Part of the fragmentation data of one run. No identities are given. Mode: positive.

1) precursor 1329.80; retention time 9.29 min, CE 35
-----
1069.83	13%
1193.88	68%
1214.91	88%
1234.87	100%
1235.70	31%
1261.06	35%
1268.69	38%
1270.81	8%
1293.96	19%
1310.44	40%
-----

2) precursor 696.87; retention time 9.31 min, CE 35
-----
508.87	4%
582.91	5%
584.87	11%
586.90	2%
602.78	100%
619.37	4%
620.24	3%
678.09	3%
678.79	38%
696.56	11%
-----

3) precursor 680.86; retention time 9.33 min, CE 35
-----
492.95	16%
510.75	3%
586.33	24%
586.94	100%
604.28	5%
604.92	14%
662.34	6%
663.09	6%
-----

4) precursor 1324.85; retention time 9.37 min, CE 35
-----
970.70	15%
989.01	8%
1042.77	11%
1044.57	6%
1064.87	3%
1077.60	3%
1095.57	26%
1116.97	8%
1136.74	42%
1154.76	5%
1191.69	46%
1192.64	22%
1209.93	28%
1229.14	13%
1230.82	100%
1245.47	5%
1246.83	8%
1247.67	6%
1249.10	22%
1249.93	6%
1303.33	3%
1305.54	6%
-----

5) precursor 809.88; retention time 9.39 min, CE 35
-----
696.79	2%
716.82	21%
775.09	3%
791.89	86%
792.78	100%
793.71	3%
809.66	16%
-----

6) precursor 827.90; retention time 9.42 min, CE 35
-----
497.08	7%
547.97	8%
658.82	12%
684.89	7%
697.67	48%
713.95	29%
714.90	77%
715.78	21%
724.70	8%
731.79	11%
732.83	9%
733.86	19%
734.94	70%
753.14	8%
754.82	6%
770.04	10%
790.97	19%
791.90	59%
809.92	33%
811.05	100%
811.90	87%
828.29	11%
-----

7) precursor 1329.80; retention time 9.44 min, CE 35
-----
968.99	27%
1024.64	16%
1099.98	44%
1120.26	26%
1141.62	15%
1152.29	18%
1160.99	35%
1179.03	28%
1186.11	29%
1204.70	14%
1215.02	67%
1234.78	23%
1235.64	100%
1252.42	46%
1255.80	26%
1271.01	52%
-----

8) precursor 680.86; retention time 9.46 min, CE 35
-----
492.97	8%
510.75	2%
586.82	100%
603.60	2%
604.79	15%
662.81	5%
-----

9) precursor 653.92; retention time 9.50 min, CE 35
-----
392.95	8%
415.01	8%
467.63	9%
509.98	7%
523.14	26%
538.61	32%
539.70	75%
556.18	19%
559.12	100%
560.12	52%
562.28	12%
576.55	8%
577.71	8%
609.18	7%
611.97	10%
618.50	8%
621.85	12%
629.46	15%
633.71	7%
635.04	47%
635.93	51%
636.89	12%
-----

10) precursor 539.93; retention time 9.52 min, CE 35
-----
445.02	2%
445.88	13%
522.74	100%
539.78	4%
-----

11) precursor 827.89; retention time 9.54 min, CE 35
-----
527.22	5%
535.11	5%
585.10	7%
599.97	5%
640.34	5%
641.26	6%
660.44	8%
663.04	5%
697.67	45%
698.29	14%
713.86	59%
714.91	100%
732.69	9%
733.81	33%
734.96	73%
752.47	13%
791.84	25%
792.83	8%
809.79	42%
810.80	93%
811.76	69%
827.56	9%
-----

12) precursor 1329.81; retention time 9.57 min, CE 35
-----
826.67	18%
1065.63	15%
1100.89	30%
1124.95	13%
1130.93	17%
1140.85	11%
1192.88	89%
1214.44	21%
1215.05	19%
1216.52	13%
1234.95	100%
1235.65	57%
1292.63	23%
1309.82	14%
1311.58	20%
-----

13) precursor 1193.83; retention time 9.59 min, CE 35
-----
690.87	7%
692.72	17%
964.84	7%
966.52	7%
992.15	13%
1065.94	8%
1078.73	77%
1079.71	43%
1096.47	11%
1098.76	67%
1099.80	100%
1116.73	32%
1118.08	18%
1134.76	13%
1138.72	21%
1169.67	32%
1175.60	24%
-----

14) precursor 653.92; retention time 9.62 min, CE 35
-----
329.72	9%
393.11	5%
403.53	6%
446.22	5%
471.35	10%
487.94	6%
488.98	8%
517.29	6%
522.95	15%
539.01	40%
540.00	100%
558.94	82%
560.01	51%
577.28	9%
590.89	5%
594.70	25%
595.44	9%
598.55	10%
611.86	21%
635.21	40%
636.07	23%
637.03	12%
-----

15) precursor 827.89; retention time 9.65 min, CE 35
-----
640.86	8%
679.98	8%
696.38	10%
697.17	21%
698.09	38%
704.25	10%
714.00	29%
714.89	78%
715.61	19%
732.79	44%
734.05	36%
735.03	100%
751.81	12%
752.85	11%
774.44	9%
787.73	9%
792.22	8%
792.93	11%
808.78	23%
809.91	53%
810.83	70%
811.81	98%
-----

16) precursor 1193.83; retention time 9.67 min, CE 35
-----
642.76	15%
777.10	14%
965.66	24%
984.95	14%
1005.16	100%
1061.10	14%
1062.84	74%
1078.76	44%
1079.83	30%
1097.98	22%
1099.64	87%
1176.03	13%
-----

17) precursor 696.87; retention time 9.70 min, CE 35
-----
583.07	3%
584.90	9%
602.74	100%
604.67	2%
619.84	3%
678.75	44%
696.90	7%
-----

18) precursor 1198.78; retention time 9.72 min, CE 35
-----
781.50	9%
790.87	13%
938.87	8%
951.68	15%
955.57	3%
992.57	8%
1003.28	3%
1010.31	19%
1025.33	5%
1028.59	14%
1047.80	18%
1065.79	26%
1081.95	4%
1083.98	17%
1085.09	35%
1102.69	30%
1103.81	63%
1104.76	100%
1122.65	14%
1156.76	4%
1161.48	15%
1180.65	4%
-----

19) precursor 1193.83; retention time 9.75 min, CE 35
-----
731.22	14%
804.78	10%
928.88	9%
1004.63	7%
1005.26	9%
1035.05	9%
1043.27	15%
1062.81	11%
1079.25	71%
1080.02	25%
1095.97	6%
1098.36	18%
1099.78	100%
1118.13	14%
1136.90	9%
1157.00	28%
1174.60	46%
1175.78	6%
-----

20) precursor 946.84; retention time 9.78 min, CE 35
-----
681.64	3%
687.09	9%
716.73	4%
717.40	4%
734.85	3%
758.90	11%
777.12	3%
810.22	11%
810.94	66%
814.84	4%
825.72	3%
832.81	13%
840.73	3%
849.94	7%
850.75	4%
852.80	100%
867.03	3%
871.29	5%
871.93	4%
889.01	5%
892.97	3%
928.41	4%
-----

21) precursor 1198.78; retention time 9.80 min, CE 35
-----
843.98	7%
917.33	4%
952.25	9%
987.61	13%
994.74	7%
1008.85	4%
1010.09	9%
1033.23	8%
1066.28	19%
1083.78	24%
1084.89	54%
1102.78	20%
1103.95	61%
1104.88	100%
1122.30	6%
1132.02	5%
1142.32	17%
1150.54	6%
1162.90	18%
1180.13	15%
-----

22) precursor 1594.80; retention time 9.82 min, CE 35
-----
1405.25	100%
-----

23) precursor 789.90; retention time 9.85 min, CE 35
-----
423.34	10%
425.33	9%
601.23	15%
652.52	7%
665.72	11%
675.04	63%
675.91	60%
693.05	15%
694.17	8%
694.90	78%
695.98	100%
707.97	12%
712.43	13%
713.80	10%
735.08	11%
743.86	7%
753.07	9%
761.43	13%
770.99	34%
771.77	93%
772.87	45%
788.03	8%
-----

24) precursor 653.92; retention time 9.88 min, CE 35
-----
395.08	16%
429.04	7%
464.73	8%
522.74	39%
539.23	80%
540.03	67%
540.72	6%
557.25	32%
559.07	100%
560.10	95%
560.95	12%
577.92	7%
582.21	15%
593.45	7%
609.03	7%
609.83	9%
611.87	23%
632.95	9%
634.30	25%
635.25	16%
635.94	42%
654.01	12%
-----

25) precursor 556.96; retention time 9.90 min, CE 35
-----
443.16	2%
462.97	4%
539.16	10%
539.83	100%
557.22	4%
-----

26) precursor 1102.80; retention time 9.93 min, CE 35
-----
488.90	5%
710.89	4%
820.96	14%
852.44	4%
873.14	7%
914.65	21%
928.88	3%
932.55	4%
939.30	4%
966.72	5%
987.00	7%
987.91	8%
988.77	28%
1008.14	19%
1008.87	100%
1010.78	3%
1014.48	4%
1026.70	4%
1045.05	3%
1066.41	8%
1082.98	3%
1084.97	7%
-----

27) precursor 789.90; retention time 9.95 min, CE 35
-----
293.42	11%
630.82	7%
640.89	11%
653.10	16%
657.62	19%
664.02	11%
673.41	7%
675.06	45%
675.92	52%
693.00	9%
694.48	34%
695.16	100%
696.04	62%
700.84	6%
710.87	7%
712.89	18%
732.20	6%
748.73	11%
753.58	10%
770.89	55%
771.84	65%
773.02	64%
-----

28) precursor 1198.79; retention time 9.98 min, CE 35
-----
824.49	6%
845.03	9%
862.36	8%
897.07	10%
915.85	6%
970.53	6%
990.75	13%
1009.73	17%
1010.99	34%
1048.06	9%
1066.14	12%
1084.15	17%
1084.82	9%
1103.05	33%
1104.53	100%
1122.08	6%
1123.55	25%
1125.29	21%
1143.91	13%
1161.47	10%
1179.78	6%
1198.83	12%
-----

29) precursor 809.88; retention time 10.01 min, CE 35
-----
622.83	2%
696.14	2%
716.38	4%
717.05	11%
774.81	4%
791.91	75%
792.82	100%
793.78	5%
809.68	16%
-----

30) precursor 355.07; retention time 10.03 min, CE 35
-----
267.01	100%
284.89	15%
336.97	3%
338.96	4%
-----

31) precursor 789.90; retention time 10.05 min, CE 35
-----
557.69	11%
600.44	13%
601.47	7%
604.08	9%
623.62	11%
643.79	9%
675.12	100%
676.24	64%
694.09	11%
695.06	83%
695.95	51%
700.88	10%
712.64	11%
713.55	8%
749.11	7%
754.11	11%
757.20	20%
770.94	36%
771.84	88%
772.94	52%
785.46	14%
789.90	10%
-----

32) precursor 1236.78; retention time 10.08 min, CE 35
-----
875.87	4%
914.57	6%
990.73	89%
992.90	32%
1008.99	11%
1010.44	31%
1012.28	3%
1026.65	4%
1028.69	9%
1048.65	34%
1086.19	29%
1086.82	88%
1104.44	100%
1105.11	20%
1106.71	4%
1121.13	3%
1122.07	13%
1123.06	12%
1142.07	23%
1142.91	66%
1161.52	4%
1199.57	4%
-----

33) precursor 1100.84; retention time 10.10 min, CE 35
-----
728.99	2%
779.08	4%
820.84	3%
874.37	4%
875.97	3%
876.99	2%
914.74	22%
932.56	5%
934.51	7%
969.86	6%
987.74	7%
988.60	8%
1005.14	2%
1007.21	8%
1008.22	14%
1008.94	100%
1015.04	3%
1027.78	3%
1048.36	3%
1084.95	11%
-----

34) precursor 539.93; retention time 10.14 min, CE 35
-----
445.11	3%
445.85	13%
522.20	14%
522.83	100%
539.66	2%
-----

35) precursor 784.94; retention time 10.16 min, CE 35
-----
525.07	4%
561.45	4%
562.33	4%
575.83	6%
597.29	7%
606.94	10%
649.10	4%
652.95	4%
669.96	38%
670.97	45%
687.82	13%
690.34	32%
690.97	100%
708.09	14%
709.00	11%
726.83	7%
740.79	8%
743.48	6%
765.93	28%
766.91	21%
767.74	19%
784.92	4%
-----

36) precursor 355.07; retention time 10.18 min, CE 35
-----
266.99	100%
284.43	3%
285.07	12%
337.00	2%
339.19	4%
-----

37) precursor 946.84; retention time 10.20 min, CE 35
-----
663.91	4%
686.74	2%
717.02	8%
738.23	7%
758.79	6%
796.54	3%
810.97	57%
811.96	3%
815.02	5%
831.69	13%
832.85	6%
841.80	4%
850.98	2%
852.80	100%
870.75	17%
872.99	3%
884.18	4%
911.28	3%
915.92	4%
928.19	14%
928.93	9%
930.09	3%
-----

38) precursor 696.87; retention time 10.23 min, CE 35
-----
508.88	3%
583.01	2%
584.83	10%
586.87	2%
602.81	100%
619.83	5%
678.73	38%
696.64	10%
-----

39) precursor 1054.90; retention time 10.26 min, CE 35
-----
794.95	7%
812.61	3%
866.82	6%
889.00	2%
924.49	3%
940.04	3%
940.97	6%
960.75	100%
978.87	28%
996.50	2%
1036.51	2%
-----

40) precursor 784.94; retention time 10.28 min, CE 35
-----
501.29	8%
502.73	6%
598.03	8%
652.71	6%
664.73	5%
669.97	33%
670.96	37%
672.17	7%
687.10	8%
688.75	8%
689.83	35%
690.82	100%
705.00	5%
708.62	34%
709.36	6%
712.57	5%
726.91	5%
740.96	17%
743.52	6%
766.03	22%
766.96	40%
767.89	23%
-----

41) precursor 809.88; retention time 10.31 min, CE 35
-----
696.95	2%
716.86	14%
775.00	3%
791.91	86%
792.80	100%
793.80	4%
809.65	18%
-----

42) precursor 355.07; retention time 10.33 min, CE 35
-----
267.00	100%
284.86	15%
339.04	5%
-----

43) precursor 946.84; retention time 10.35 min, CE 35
-----
503.07	9%
716.77	7%
721.24	2%
734.34	11%
758.87	18%
774.04	6%
798.66	3%
810.91	96%
827.95	8%
829.20	5%
830.94	9%
831.59	4%
832.20	6%
832.87	12%
840.31	14%
840.91	3%
852.82	100%
870.80	5%
871.68	6%
910.86	7%
927.67	12%
928.84	20%
-----

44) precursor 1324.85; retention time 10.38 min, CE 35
-----
970.91	5%
1023.07	4%
1042.90	13%
1056.94	12%
1064.99	21%
1070.76	9%
1095.83	25%
1136.27	10%
1136.95	19%
1189.63	5%
1191.79	11%
1192.89	4%
1193.62	12%
1208.69	3%
1209.79	2%
1228.73	7%
1230.85	100%
1246.08	11%
1248.75	26%
1249.51	9%
1250.37	21%
1304.44	5%
-----

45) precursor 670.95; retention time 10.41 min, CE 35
-----
410.95	9%
416.87	5%
429.19	5%
432.88	5%
446.68	7%
484.90	8%
487.04	11%
500.14	4%
539.07	6%
556.93	23%
558.80	16%
574.60	8%
576.22	15%
576.99	100%
592.27	5%
593.00	7%
594.70	44%
607.84	6%
614.99	13%
637.98	5%
652.67	43%
670.89	6%
-----

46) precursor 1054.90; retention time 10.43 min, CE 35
-----
620.92	2%
794.93	7%
866.80	15%
884.53	3%
888.76	3%
922.21	3%
924.80	3%
939.95	3%
940.97	13%
960.76	100%
977.67	5%
978.76	38%
1035.78	3%
1036.42	4%
1037.50	3%
-----

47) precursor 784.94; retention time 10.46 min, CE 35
-----
412.13	4%
431.31	3%
503.14	4%
543.09	4%
575.28	3%
594.76	5%
615.26	5%
618.93	5%
640.15	3%
646.45	3%
664.68	3%
669.87	18%
670.94	48%
689.84	29%
690.99	100%
708.62	30%
710.83	3%
740.90	14%
765.68	18%
766.84	18%
767.71	8%
785.20	9%
-----

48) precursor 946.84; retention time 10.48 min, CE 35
-----
664.92	2%
705.24	9%
717.16	6%
736.80	7%
755.95	2%
758.74	14%
776.54	15%
780.78	7%
810.86	84%
828.66	6%
832.13	17%
833.05	26%
852.84	100%
855.44	3%
866.79	2%
870.59	16%
888.83	3%
903.12	2%
910.45	3%
911.26	5%
-----

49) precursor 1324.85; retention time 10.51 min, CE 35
-----
970.86	4%
1064.79	4%
1077.73	5%
1082.66	5%
1094.71	7%
1137.10	8%
1155.06	5%
1159.16	6%
1209.40	11%
1211.15	15%
1230.72	100%
1248.47	20%
1249.91	5%
1250.59	5%
1275.85	4%
-----

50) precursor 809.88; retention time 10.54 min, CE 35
-----
716.97	16%
775.00	4%
791.42	10%
792.14	100%
792.96	74%
793.88	3%
809.76	17%
-----

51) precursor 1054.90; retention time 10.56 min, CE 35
-----
794.89	7%
866.89	6%
889.00	5%
940.73	10%
959.57	3%
960.84	100%
978.81	31%
-----

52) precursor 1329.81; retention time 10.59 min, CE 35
-----
818.99	11%
1004.57	14%
1041.93	11%
1083.07	35%
1084.05	19%
1099.25	51%
1100.97	16%
1140.10	38%
1140.87	25%
1142.47	12%
1178.68	22%
1179.65	21%
1192.76	9%
1214.39	10%
1215.06	97%
1216.17	10%
1234.71	100%
1235.41	21%
1253.76	13%
1311.72	14%
-----

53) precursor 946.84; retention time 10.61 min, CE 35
-----
580.80	3%
717.09	3%
736.93	10%
738.95	5%
758.59	3%
781.41	2%
805.36	6%
810.88	100%
828.44	6%
829.32	3%
831.91	13%
832.89	4%
851.78	32%
852.87	89%
870.46	23%
871.21	8%
888.26	2%
888.94	4%
909.50	10%
927.72	5%
928.84	5%
946.63	4%
-----

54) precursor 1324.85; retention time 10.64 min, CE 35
-----
970.79	6%
981.97	2%
1010.63	4%
1064.83	8%
1078.14	6%
1095.40	4%
1136.74	16%
1150.60	2%
1154.50	3%
1155.34	4%
1165.46	5%
1191.16	11%
1209.65	15%
1210.87	3%
1228.40	10%
1229.74	3%
1230.83	100%
1247.10	4%
1248.54	8%
1250.40	4%
1288.07	2%
-----

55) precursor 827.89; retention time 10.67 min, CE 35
-----
538.75	6%
548.88	7%
603.20	4%
640.98	7%
662.95	5%
697.27	23%
697.99	47%
713.90	11%
714.82	100%
715.62	8%
731.83	6%
732.95	26%
734.08	17%
734.93	49%
752.65	9%
770.99	7%
791.92	28%
792.97	9%
808.63	8%
809.87	62%
810.81	71%
811.74	81%
-----

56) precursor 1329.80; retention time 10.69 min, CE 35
-----
1082.58	44%
1179.65	14%
1196.72	87%
1214.59	34%
1215.66	28%
1234.73	100%
1236.02	52%
1310.81	20%
-----

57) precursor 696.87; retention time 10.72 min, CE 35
-----
508.74	3%
583.02	3%
584.76	11%
586.89	2%
602.82	100%
620.13	3%
678.32	9%
678.96	35%
696.85	9%
-----

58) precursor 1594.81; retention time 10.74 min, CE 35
-----
1240.92	33%
1386.25	16%
1461.48	39%
1480.07	74%
1500.62	100%
-----

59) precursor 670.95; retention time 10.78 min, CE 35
-----
411.34	5%
438.50	5%
450.76	4%
482.98	4%
485.93	3%
487.01	8%
505.00	4%
522.51	9%
536.99	4%
556.56	19%
573.18	5%
574.84	5%
576.85	100%
594.94	27%
633.40	3%
642.85	4%
650.09	4%
650.97	3%
652.29	15%
653.04	30%
653.92	5%
670.87	9%
-----

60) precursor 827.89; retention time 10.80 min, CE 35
-----
621.11	8%
640.73	5%
697.80	39%
700.84	7%
713.17	8%
713.97	32%
714.98	87%
715.91	8%
716.81	5%
731.75	5%
732.76	26%
733.74	34%
734.84	58%
752.23	20%
774.76	5%
791.84	41%
792.71	9%
805.37	5%
809.80	39%
810.74	100%
811.82	81%
828.13	5%
-----

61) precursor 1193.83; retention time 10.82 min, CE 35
-----
842.20	16%
843.83	5%
933.87	8%
965.69	27%
1005.07	42%
1027.64	9%
1060.73	10%
1077.91	10%
1078.99	72%
1079.87	100%
1098.58	50%
1099.67	47%
1106.52	5%
1120.89	9%
1159.22	5%
1175.00	15%
1193.88	10%
-----

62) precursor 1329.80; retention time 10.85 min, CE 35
-----
809.26	13%
1049.72	17%
1081.94	6%
1140.29	26%
1141.73	75%
1193.73	17%
1196.77	7%
1197.86	26%
1214.77	65%
1216.12	66%
1230.98	17%
1234.94	100%
1235.64	88%
1251.73	44%
1254.39	10%
1270.73	6%
1274.76	7%
1310.57	10%
-----

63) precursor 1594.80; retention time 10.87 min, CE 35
-----
1405.68	71%
1408.55	39%
1458.62	48%
1500.34	100%
1517.25	71%
1518.71	53%
-----

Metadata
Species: Homo sapiens
Instrument: Thermo LTQ XL
Treatment: exercise on treadmill
Fraction: gel slice G
Material: sweat
Method: gel loaded with 2ug_Protein
This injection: chromatography: Reversed phase; Easy-Spray PepMap 50µm x 150µm, 100Å, 2µm
Project: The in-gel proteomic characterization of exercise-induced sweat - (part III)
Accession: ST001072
